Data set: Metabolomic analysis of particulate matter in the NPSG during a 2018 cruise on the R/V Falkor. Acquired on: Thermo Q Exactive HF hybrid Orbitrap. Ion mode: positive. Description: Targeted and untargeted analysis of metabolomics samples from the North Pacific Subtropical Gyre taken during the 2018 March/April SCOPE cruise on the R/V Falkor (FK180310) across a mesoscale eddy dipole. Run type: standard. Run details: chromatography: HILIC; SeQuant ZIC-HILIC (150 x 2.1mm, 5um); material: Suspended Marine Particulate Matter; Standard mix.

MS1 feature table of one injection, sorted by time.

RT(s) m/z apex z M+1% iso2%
599 60.058 5.6e4 - - -
599 112.051 5.1e4 - - -
599 283.154 4.4e4 - - -
600 98.060 1.3e5 - - -
600 183.036 1.2e5 - - -
600 152.107 5.3e4 - - -
600 169.134 5.3e4 - - -
600 226.180 5.1e4 - - -
600 128.118 4.5e4 - - -
600 244.118 4.2e4 - - -
600 149.060 3.8e4 - - -
601 356.118 1.0e5 - - -
601 113.071 4.9e4 - - -
601 244.155 4.5e4 - - -
602 310.988 7.4e4 - - -
603 380.228 7.9e4 - - -
603 178.083 7.2e4 - - -
603 211.097 5.7e4 - - -
603 156.102 4.9e4 - - -
603 140.997 4.2e4 - - -
603 260.149 5.7e4 - - -
603 90.526 5.1e4 - - -
603 163.098 5.1e4 - - -
603 313.143 4.7e4 - - -
603 240.986 3.8e4 - - -
604 151.035 1.2e5 - - -
604 280.002 7.0e4 - - -
604 455.962 6.3e4 - - -
604 81.070 6.1e4 - - -
604 149.096 4.6e4 - - -
604 93.041 4.3e4 - - -
604 289.984 4.3e4 - - -
604 399.970 4.3e4 - - -
604 320.170 4.2e4 - - -
605 126.078 5.7e4 - - -
605 370.963 5.0e4 - - -
605 271.154 4.9e4 - - -
606 500.949 9.0e4 - - -
606 188.092 7.9e4 - - -
606 327.001 6.6e4 - - -
606 153.074 5.5e4 - - -
606 170.089 5.0e4 - - -
606 199.993 4.9e4 - - -
606 395.008 4.6e4 - - -
607 120.066 2.6e5 - - -
607 144.052 9.2e4 - - -
607 122.689 7.5e4 - - -
607 123.394 7.2e4 - - -
607 243.123 6.1e4 - - -
607 206.103 5.8e4 - - -
607 267.159 5.6e4 - - -
607 332.207 5.4e4 - - -
608 165.051 2.4e5 - - -
608 241.155 6.3e4 - - -
608 544.939 6.1e4 - - -
608 230.090 5.8e4 - - -
608 149.060 5.3e4 - - -
608 649.882 5.2e4 - - -
608 150.091 5.0e4 - - -
608 171.959 4.2e4 - - -
608 112.062 4.1e4 - - -
608 177.127 4.0e4 - - -
609 99.045 2.6e5 - - -
609 207.073 1.2e5 - - -
609 439.995 1.1e5 - - -
609 292.175 9.5e4 - - -
609 137.056 8.5e4 - - -
609 254.999 7.3e4 - - -
609 410.971 5.8e4 - - -
609 229.107 5.2e4 - - -
609 169.050 5.0e4 - - -
609 236.113 4.4e4 - - -
610 246.110 1.7e5 - - -
610 191.103 7.9e4 - - -
610 280.999 7.4e4 - - -
610 121.065 5.3e4 - - -
610 223.021 4.3e4 - - -
611 180.073 2.2e5 - - -
611 143.067 1.1e5 - - -
611 111.067 5.9e4 - - -
611 376.233 4.9e4 - - -
611 301.165 4.6e4 - - -
612 185.081 9.2e4 - - -
612 213.112 8.3e4 - - -
612 227.310 7.2e4 - - -
612 324.202 6.8e4 - - -
612 406.153 6.7e4 - - -
612 226.034 6.2e4 - - -
612 308.170 6.0e4 - - -
612 161.096 5.2e4 - - -
612 102.055 5.1e4 - - -
612 292.139 5.1e4 - - -
612 169.122 5.0e4 - - -
612 647.883 4.9e4 - - -
612 184.057 4.7e4 - - -
612 131.070 4.3e4 - - -
612 172.097 4.2e4 - - -
612 289.984 3.9e4 - - -
612 232.118 3.8e4 - - -
612 158.081 1.9e5 - - -
612 499.952 8.9e4 - - -
612 444.867 8.6e4 - - -
612 255.159 5.5e4 - - -
612 312.910 4.4e4 - - -
613 95.048 9.9e4 - - -
613 309.991 6.9e4 - - -
613 145.979 6.1e4 - - -
613 222.057 5.1e4 - - -
613 140.997 4.8e4 - - -
613 169.134 4.7e4 - - -
613 102.128 4.6e4 - - -
613 272.009 4.1e4 - - -
614 155.029 7.9e4 - - -
614 648.885 4.8e4 - - -
614 364.233 4.5e4 - - -
615 227.307 5.7e4 - - -
615 120.033 5.2e4 - - -
616 411.989 2.4e5 - - -
616 197.096 1.8e5 - - -
616 192.087 1.3e5 - - -
616 413.987 1.0e5 - - -
616 133.080 9.3e4 - - -
616 91.543 8.0e4 - - -
616 106.038 7.5e4 - - -
616 156.102 5.3e4 - - -
616 141.001 5.0e4 - - -
616 343.054 4.0e4 - - -
617 194.078 1.7e5 - - -
617 210.076 1.3e5 - - -
617 278.160 1.1e5 - - -
617 415.982 7.5e4 - - -
617 225.112 7.4e4 - - -
617 214.107 6.3e4 - - -
617 255.087 6.2e4 - - -
617 132.966 5.3e4 - - -
617 328.978 5.3e4 - - -
617 129.091 5.0e4 - - -
617 241.004 4.0e4 - - -
617 336.326 3.9e4 - - -
618 126.103 3.0e5 - - -
618 130.098 2.9e5 - - -
618 223.987 2.8e5 - - -
618 96.958 2.7e5 - - -
618 179.997 2.5e5 - - -
618 131.118 2.4e5 - - -
618 106.087 2.3e5 - - -
618 89.071 1.8e5 - - -
618 112.087 1.8e5 - - -
618 113.108 1.8e5 - - -
618 72.081 1.7e5 - - -
618 309.041 1.7e5 - - -
618 115.087 1.7e5 - - -
618 140.082 1.7e5 - - -
618 69.045 1.6e5 - - -
618 128.082 1.4e5 - - -
618 128.118 1.3e5 - - -
618 114.103 1.3e5 - - -
618 267.977 1.2e5 - - -
618 146.081 1.2e5 - - -
618 88.051 1.2e5 - - -
618 113.071 1.1e5 - - -
618 234.918 1.0e5 - - -
618 114.066 9.9e4 - - -
618 195.974 8.6e4 - - -
618 136.087 7.3e4 - - -
618 112.051 6.8e4 - - -
618 201.112 6.3e4 - - -
618 151.075 6.2e4 - - -
618 139.098 5.3e4 - - -
618 180.102 5.0e4 - - -
618 149.096 4.9e4 - - -
618 152.047 4.5e4 - - -
618 167.093 4.3e4 - - -
619 348.202 7.2e4 - - -
619 168.102 4.4e4 - - -
619 330.965 4.3e4 - - -
620 275.135 2.0e5 - - -
620 138.028 1.8e5 - - -
620 331.962 5.0e4 - - -
620 232.154 4.9e4 - - -
620 197.154 4.3e4 - - -
620 178.123 3.8e4 - - -
620 159.076 1.4e5 - - -
621 442.869 1.0e5 - - -
621 189.076 4.8e4 - - -
622 250.129 2.0e5 - - -
622 129.066 1.6e5 - - -
622 179.054 1.2e5 - - -
622 456.959 6.9e4 - - -
622 136.112 6.2e4 - - -
622 260.149 6.2e4 - - -
622 283.154 4.9e4 - - -
622 411.973 4.5e4 - - -
622 458.883 3.7e4 - - -
623 156.077 2.5e5 - - -
623 148.043 2.1e5 - - -
623 151.062 2.0e5 - - -
623 132.066 1.1e5 - - -
623 229.144 7.1e4 - - -
623 236.095 6.5e4 - - -
623 93.041 5.5e4 - - -
623 167.154 4.6e4 - - -
623 302.160 4.2e4 - - -
624 65.012 5.7e4 - - -
624 376.233 5.0e4 - - -
624 223.097 4.6e4 - - -
625 321.106 7.0e4 - - -
625 237.148 4.7e4 - - -
625 285.030 4.5e4 - - -
625 285.170 4.3e4 - - -
625 122.940 4.2e4 - - -
625 290.269 3.8e4 - - -
626 111.069 3.0e5 - - -
626 294.155 6.2e4 - - -
626 364.233 5.0e4 - - -
627 115.059 5.9e4 - - -
627 480.940 5.3e4 - - -
629 142.048 7.2e4 - - -
629 139.087 4.9e4 - - -
629 121.068 2.8e5 - - -
629 195.069 2.1e5 - - -
629 120.033 5.3e4 - - -
629 227.024 5.2e4 - - -
629 150.091 4.8e4 - - -
629 170.140 4.1e4 - - -
629 330.965 4.1e4 - - -
630 167.068 3.1e5 - - -
630 103.956 2.4e5 - - -
630 237.911 1.6e5 - - -
630 259.008 8.3e4 - - -
630 166.082 6.1e4 - - -
630 222.057 6.1e4 - - -
630 410.971 5.8e4 - - -
630 271.154 5.3e4 - - -
630 274.274 5.1e4 - - -
630 496.918 4.2e4 - - -
630 134.081 4.1e4 - - -
631 220.118 1.8e5 - - -
631 230.044 9.4e4 - - -
631 169.050 5.0e4 - - -
631 648.884 4.2e4 - - -
632 130.047 9.6e4 - - -
632 128.118 4.6e4 - - -
632 89.060 4.1e4 - - -
633 543.942 5.8e4 - - -
634 216.123 7.4e4 - - -
635 216.086 5.9e4 - - -
635 149.096 5.7e4 - - -
635 201.021 4.5e4 - - -
636 105.954 1.1e5 - - -
636 171.065 8.8e4 - - -
636 480.940 6.6e4 - - -
636 83.039 5.5e4 - - -
636 112.086 4.9e4 - - -
636 350.217 4.6e4 - - -
636 174.112 4.5e4 - - -
636 149.082 4.2e4 - - -
636 60.058 4.2e4 - - -
636 149.060 4.0e4 - - -
637 414.980 1.6e5 - - -
637 218.139 1.4e5 - - -
637 158.154 5.0e4 - - -
637 126.078 4.3e4 - - -
637 153.077 4.0e4 - - -
638 185.026 2.0e5 - - -
638 167.061 5.6e4 - - -
638 131.070 4.7e4 - - -
638 276.181 4.6e4 - - -
638 202.180 4.4e4 - - -
638 172.116 4.3e4 - - -
638 289.000 4.2e4 - - -
638 192.069 1.3e5 - - -
638 218.103 5.1e4 - - -
638 237.149 5.0e4 - - -
638 161.096 4.2e4 - - -
639 115.059 5.0e4 - - -
640 370.963 5.5e4 - - -
640 123.141 4.4e4 - - -
640 364.233 4.2e4 - - -
640 152.107 4.0e4 - - -
641 396.037 5.7e4 - - -
641 244.155 5.2e4 - - -
641 119.069 4.7e4 - - -
641 137.984 4.5e4 - - -
641 131.034 4.1e4 - - -
641 80.980 3.8e4 - - -
641 457.924 3.7e4 - - -
642 99.041 7.2e4 - - -
643 272.009 4.9e4 - - -
643 227.306 4.8e4 - - -
643 214.108 4.4e4 - - -
643 403.194 4.2e4 - - -
644 289.984 5.8e4 - - -
644 184.057 5.6e4 - - -
644 207.106 5.4e4 - - -
644 253.143 5.1e4 - - -
644 395.008 4.7e4 - - -
645 145.986 3.0e5 - - -
645 250.111 9.5e4 - - -
645 243.123 7.5e4 - - -
645 90.526 5.8e4 - - -
645 202.040 5.3e4 - - -
645 399.970 4.7e4 - - -
645 232.154 4.7e4 - - -
645 283.154 4.2e4 - - -
645 241.107 4.1e4 - - -
646 353.981 9.1e4 - - -
646 392.228 7.0e4 - - -
646 97.040 4.9e4 - - -
646 85.077 4.9e4 - - -
646 285.170 4.7e4 - - -
646 331.962 4.4e4 - - -
647 271.154 4.5e4 - - -
647 122.940 4.3e4 - - -
647 174.113 4.1e4 - - -
647 496.918 4.0e4 - - -
647 137.060 3.8e4 - - -
648 102.055 4.9e4 - - -
648 324.202 4.3e4 - - -
649 183.032 1.2e5 - - -
649 322.186 8.0e4 - - -
649 148.073 7.0e4 - - -
649 74.531 6.1e4 - - -
649 371.187 6.0e4 - - -
649 365.093 5.9e4 - - -
649 363.140 5.2e4 - - -
649 212.070 4.6e4 - - -
650 210.072 2.8e5 - - -
650 377.133 1.8e5 - - -
650 360.150 1.7e5 - - -
650 169.122 5.6e4 - - -
650 280.139 5.5e4 - - -
650 161.096 4.3e4 - - -
651 332.084 2.0e5 - - -
651 171.076 1.4e5 - - -
651 287.116 6.8e4 - - -
651 228.123 6.6e4 - - -
651 232.118 5.4e4 - - -
651 135.117 4.8e4 - - -
651 251.099 4.3e4 - - -
653 228.019 9.8e4 - - -
653 85.029 7.5e4 - - -
653 184.083 5.6e4 - - -
653 97.029 4.0e4 - - -
654 310.310 6.1e4 - - -
654 283.122 6.1e4 - - -
654 225.038 5.7e4 - - -
654 396.005 5.4e4 - - -
654 158.154 4.9e4 - - -
654 364.233 4.3e4 - - -
654 143.070 4.2e4 - - -
655 179.997 2.8e5 - - -
655 367.094 2.7e5 - - -
655 73.077 2.6e5 - - -
655 239.985 2.5e5 - - -
655 238.988 2.4e5 - - -
655 126.103 2.4e5 - - -
655 143.003 2.2e5 - - -
655 130.098 2.2e5 - - -
655 113.108 2.2e5 - - -
655 291.069 2.1e5 - - -
655 103.087 2.0e5 - - -
655 126.066 1.9e5 - - -
655 195.974 1.9e5 - - -
655 85.077 1.6e5 - - -
655 140.082 1.6e5 - - -
655 267.977 1.6e5 - - -
655 198.997 1.5e5 - - -
655 137.984 1.5e5 - - -
655 112.087 1.4e5 - - -
655 377.146 1.2e5 - - -
655 113.071 1.1e5 - - -
655 114.103 1.1e5 - - -
655 274.274 1.0e5 - - -
655 163.098 1.0e5 - - -
655 283.282 9.9e4 - - -
655 128.118 9.7e4 - - -
655 116.118 9.7e4 - - -
655 128.082 9.6e4 - - -
655 112.051 8.9e4 - - -
655 202.108 8.4e4 - - -
655 166.086 8.4e4 - - -
655 186.112 8.4e4 - - -
655 60.058 8.1e4 - - -
655 129.066 8.0e4 - - -
655 267.159 7.9e4 - - -
655 138.103 7.8e4 - - -
655 239.128 7.7e4 - - -
655 202.180 7.6e4 - - -
655 154.086 7.5e4 - - -
655 269.138 7.4e4 - - -
655 257.138 7.3e4 - - -
655 151.098 7.2e4 - - -
655 160.097 7.2e4 - - -
655 274.165 6.6e4 - - -
655 95.049 6.5e4 - - -
655 174.113 6.4e4 - - -
655 186.160 6.2e4 - - -
655 170.140 6.2e4 - - -
655 153.074 5.9e4 - - -
